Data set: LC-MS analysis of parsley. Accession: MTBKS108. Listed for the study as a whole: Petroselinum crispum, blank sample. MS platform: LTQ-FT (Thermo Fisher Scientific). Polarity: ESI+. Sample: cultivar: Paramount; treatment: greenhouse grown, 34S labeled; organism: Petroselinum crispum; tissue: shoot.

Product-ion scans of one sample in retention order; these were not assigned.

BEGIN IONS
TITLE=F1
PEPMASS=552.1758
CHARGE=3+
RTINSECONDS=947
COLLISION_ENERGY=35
201.2130 25
299.7698 19
348.3394 53
359.9734 66
371.1370 42
390.1097 58
400.8754 30
404.9900 42
417.1185 22
423.1897 30
464.0716 19
488.2678 27
533.6741 67
534.3915 18
535.4579 100
END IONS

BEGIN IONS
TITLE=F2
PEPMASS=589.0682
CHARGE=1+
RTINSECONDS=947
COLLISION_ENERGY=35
276.9891 14
306.8386 22
318.9496 3
336.8385 10
367.0392 22
372.9494 2
391.0067 14
396.4305 2
397.0430 26
409.0700 63
427.0198 100
571.0258 7
END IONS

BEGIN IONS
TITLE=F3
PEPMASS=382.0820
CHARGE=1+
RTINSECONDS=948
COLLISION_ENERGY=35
163.9475 3
181.0486 9
201.0350 7
202.0838 20
216.0776 3
217.9357 6
219.1206 7
220.2054 11
235.0990 10
253.0307 58
275.1120 3
277.7964 4
292.0992 7
307.3712 6
318.2707 3
319.9897 10
321.9390 3
335.7963 4
338.2045 7
346.0500 9
363.9643 100
END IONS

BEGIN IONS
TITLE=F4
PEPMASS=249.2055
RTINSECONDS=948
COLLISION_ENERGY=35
100.9548 7
114.8899 30
116.9236 16
120.0143 4
123.0942 3
159.0152 7
162.9839 2
172.9230 100
174.8553 7
176.8961 2
189.1361 9
193.0144 6
203.0384 10
205.0410 2
213.0200 3
217.0706 2
221.1519 6
231.0545 49
232.1466 6
END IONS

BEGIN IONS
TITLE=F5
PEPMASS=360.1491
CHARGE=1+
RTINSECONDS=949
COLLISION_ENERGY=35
127.1051 2
144.8979 3
162.8835 7
180.0230 6
198.0032 7
288.3403 3
289.0559 13
306.7463 12
324.0640 16
324.9068 100
341.9575 12
342.9078 85
END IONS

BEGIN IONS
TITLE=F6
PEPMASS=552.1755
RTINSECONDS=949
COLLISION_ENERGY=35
321.6636 31
371.1396 27
375.7713 71
420.2504 80
422.8728 100
508.0429 56
534.6788 38
535.8028 49
END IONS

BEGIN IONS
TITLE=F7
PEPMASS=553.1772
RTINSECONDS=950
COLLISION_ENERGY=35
210.8410 8
231.0175 4
301.2041 5
315.1171 3
329.0979 5
341.1705 6
361.0129 10
408.7701 3
419.0302 11
437.1268 9
454.9830 100
492.8488 4
511.2795 5
533.0046 4
534.2057 3
535.3009 17
END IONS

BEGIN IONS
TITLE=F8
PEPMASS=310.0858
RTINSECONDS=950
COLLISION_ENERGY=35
118.0241 2
145.9050 2
164.0005 23
180.9918 100
235.0744 15
292.0820 7
END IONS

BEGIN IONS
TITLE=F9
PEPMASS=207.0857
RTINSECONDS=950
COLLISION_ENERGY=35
69.0298 3
89.0983 9
89.9547 3
98.9893 2
108.9037 8
117.0449 3
118.9522 4
121.0886 4
129.0524 15
131.1517 5
133.0523 32
135.0630 4
137.0832 4
145.1011 24
146.0873 3
147.0426 23
151.0708 65
161.0253 9
162.0632 39
162.8839 10
165.1301 16
175.0632 26
176.1007 24
176.9568 6
179.0525 28
180.0698 13
184.1027 37
189.0652 100
190.9566 34
192.1098 6
198.0469 6
END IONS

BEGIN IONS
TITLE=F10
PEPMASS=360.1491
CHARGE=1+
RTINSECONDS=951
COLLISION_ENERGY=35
126.9729 5
162.9007 4
180.0012 7
198.0677 6
258.9027 3
288.8539 12
306.8724 8
323.8611 10
324.8935 100
341.3108 3
342.7806 74
END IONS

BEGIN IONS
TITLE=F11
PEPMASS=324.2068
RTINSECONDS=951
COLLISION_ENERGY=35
212.1453 3
268.0985 100
END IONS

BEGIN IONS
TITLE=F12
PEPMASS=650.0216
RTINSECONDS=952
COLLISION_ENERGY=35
440.2332 41
441.7381 100
488.3541 41
632.1158 65
END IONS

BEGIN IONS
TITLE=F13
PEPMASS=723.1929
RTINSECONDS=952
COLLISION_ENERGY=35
306.8821 100
513.2374 31
531.0388 62
END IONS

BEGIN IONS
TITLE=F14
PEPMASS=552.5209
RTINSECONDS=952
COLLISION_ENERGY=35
256.7221 34
288.8875 36
325.0255 29
329.9011 22
331.2565 18
360.0902 100
360.8493 29
364.1482 60
371.0854 93
391.4158 15
392.1415 25
418.4072 44
421.1491 39
423.2598 46
447.2075 13
455.9476 72
480.9727 51
498.6918 25
522.3569 20
533.5368 82
534.3609 18
END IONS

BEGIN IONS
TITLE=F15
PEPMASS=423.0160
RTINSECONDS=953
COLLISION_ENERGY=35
230.9469 6
257.0528 4
261.1318 4
283.0511 3
317.1060 6
330.8801 4
333.2036 4
358.8043 2
360.8022 3
363.0229 13
377.0884 5
379.1239 18
387.0443 9
405.0170 100
END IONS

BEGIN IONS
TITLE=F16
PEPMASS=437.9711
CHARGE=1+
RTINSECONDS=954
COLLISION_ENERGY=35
391.9229 5
393.8952 100
418.9312 2
419.9791 11
END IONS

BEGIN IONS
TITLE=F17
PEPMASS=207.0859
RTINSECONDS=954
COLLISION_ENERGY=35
69.0350 3
84.0212 5
89.0602 19
106.0518 2
110.9623 7
118.9881 5
126.9522 3
128.9833 11
132.9406 52
136.9379 3
145.0723 18
146.9401 16
149.1698 6
151.0196 100
153.0935 3
160.9509 24
162.0923 14
163.1979 12
165.0282 7
165.9496 2
170.9588 6
174.8954 22
175.9374 9
177.0050 8
184.1724 29
189.0567 85
190.9947 25
192.8930 3
198.0882 5
END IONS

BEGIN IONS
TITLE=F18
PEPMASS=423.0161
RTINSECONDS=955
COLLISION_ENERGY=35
231.0365 6
243.2546 2
247.1009 3
261.1277 4
289.1711 5
315.0707 2
317.0596 4
318.9090 3
330.9826 4
335.1797 3
361.0771 16
363.0256 9
364.1659 2
379.1236 8
387.1295 5
405.0285 100
END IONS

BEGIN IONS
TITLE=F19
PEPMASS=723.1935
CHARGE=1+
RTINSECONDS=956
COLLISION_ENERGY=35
530.9498 100
END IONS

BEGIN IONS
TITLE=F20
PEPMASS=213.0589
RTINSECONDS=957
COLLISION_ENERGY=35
88.9091 2
107.0068 10
122.9702 4
124.8577 4
140.8735 6
149.0062 3
195.0029 100
END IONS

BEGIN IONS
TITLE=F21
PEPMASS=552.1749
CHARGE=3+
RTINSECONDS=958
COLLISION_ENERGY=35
204.1108 25
253.2055 40
262.9938 44
284.0906 21
299.2442 31
348.1942 35
355.1844 67
358.0203 32
360.1732 58
362.2709 47
398.0674 44
408.3151 37
417.9749 33
423.3101 28
437.3093 37
448.5466 55
461.9651 40
462.9211 23
493.2064 43
534.0889 100
535.3157 86
536.3974 22
END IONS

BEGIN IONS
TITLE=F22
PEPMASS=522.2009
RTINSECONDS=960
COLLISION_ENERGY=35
162.8461 4
192.1096 5
249.9772 5
269.1832 6
324.7366 100
325.3600 8
340.1230 12
342.3340 27
343.0868 23
357.2559 4
359.9526 11
405.6951 5
416.8978 6
424.0280 27
426.1011 26
440.1440 6
486.9248 19
503.9520 34
504.9112 14
END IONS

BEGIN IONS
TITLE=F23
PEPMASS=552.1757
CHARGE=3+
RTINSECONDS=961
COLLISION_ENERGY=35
281.9332 34
297.8776 29
312.0284 51
314.8624 15
318.8489 27
359.8832 52
371.1824 25
372.1546 100
403.1351 25
410.0958 54
423.0504 18
453.9575 17
461.1737 86
461.9122 22
485.4132 31
534.8876 36
END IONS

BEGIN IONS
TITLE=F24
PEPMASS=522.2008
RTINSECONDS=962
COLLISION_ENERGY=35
151.0605 17
163.0124 15
179.8812 31
278.7914 7
324.8727 100
329.8449 8
336.9142 38
341.8294 17
343.0730 17
360.1208 7
373.1056 41
422.1783 7
424.0385 74
431.8645 13
436.2807 11
465.2177 6
478.0311 9
486.0490 13
486.7863 7
487.3913 16
502.1783 13
504.1849 73
505.0296 73
END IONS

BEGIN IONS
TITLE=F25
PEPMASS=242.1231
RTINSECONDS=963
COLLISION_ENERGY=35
84.0492 16
84.9463 2
126.1442 2
128.0593 17
129.0590 6
144.0930 9
145.1062 3
151.9847 2
182.1647 8
183.0328 2
188.9861 9
196.0183 71
197.0115 28
206.2012 5
206.8098 12
214.1029 2
223.9602 100
224.8767 32
END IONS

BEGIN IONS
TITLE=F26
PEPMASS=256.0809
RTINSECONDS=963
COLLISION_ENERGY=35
123.9679 100
130.1420 3
238.1869 2
END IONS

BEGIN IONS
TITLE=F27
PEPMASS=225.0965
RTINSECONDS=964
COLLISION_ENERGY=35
93.0005 2
94.9496 4
100.0346 3
104.9431 17
118.9092 5
121.0362 2
137.0356 10
147.0420 15
155.1441 2
165.1149 12
167.0515 2
169.1555 3
179.0757 10
179.9994 3
181.1207 4
183.8168 9
188.8832 7
189.8803 3
193.0400 7
194.9343 6
197.0472 13
207.0964 100
208.1291 10
208.9786 71
210.9702 4
216.0465 5
END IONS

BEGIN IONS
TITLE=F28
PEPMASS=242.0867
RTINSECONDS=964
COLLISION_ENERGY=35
83.9664 23
84.9312 4
97.9184 3
128.0492 26
129.1190 6
144.0240 14
151.9981 3
157.8572 3
168.0684 5
168.9742 4
183.1815 2
189.0389 7
196.0409 100
197.0740 21
200.0445 3
206.7911 10
213.1125 6
214.1935 3
224.0551 44
225.0613 11
END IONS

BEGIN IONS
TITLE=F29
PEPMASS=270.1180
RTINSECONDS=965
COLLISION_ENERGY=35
84.9173 3
95.0510 4
106.8474 5
118.8984 2
123.0768 2
136.0063 2
139.8604 5
144.9980 4
153.0370 25
157.9047 4
163.1774 3
175.1208 3
182.0479 5
196.0452 3
198.0268 6
205.1472 3
206.1027 3
210.1797 2
211.2049 4
221.9220 2
224.0623 6
226.0903 7
227.2733 3
229.0567 5
233.2014 3
234.1958 9
234.9312 2
239.9123 28
241.0934 5
242.0913 5
243.0395 5
251.2280 10
252.1239 100
253.1431 7
254.1192 2
260.8764 2
END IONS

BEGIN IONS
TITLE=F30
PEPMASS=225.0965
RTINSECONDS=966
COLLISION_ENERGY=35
104.9196 14
119.0112 3
121.0632 2
123.0121 3
137.0543 3
143.0910 3
146.9303 19
153.0021 4
160.8815 2
162.9310 4
164.9479 5
167.1073 5
179.1388 9
183.9261 11
188.9125 11
193.0382 7
196.1776 3
207.0225 100
208.0167 17
209.0844 55
211.0013 9
215.9303 6
END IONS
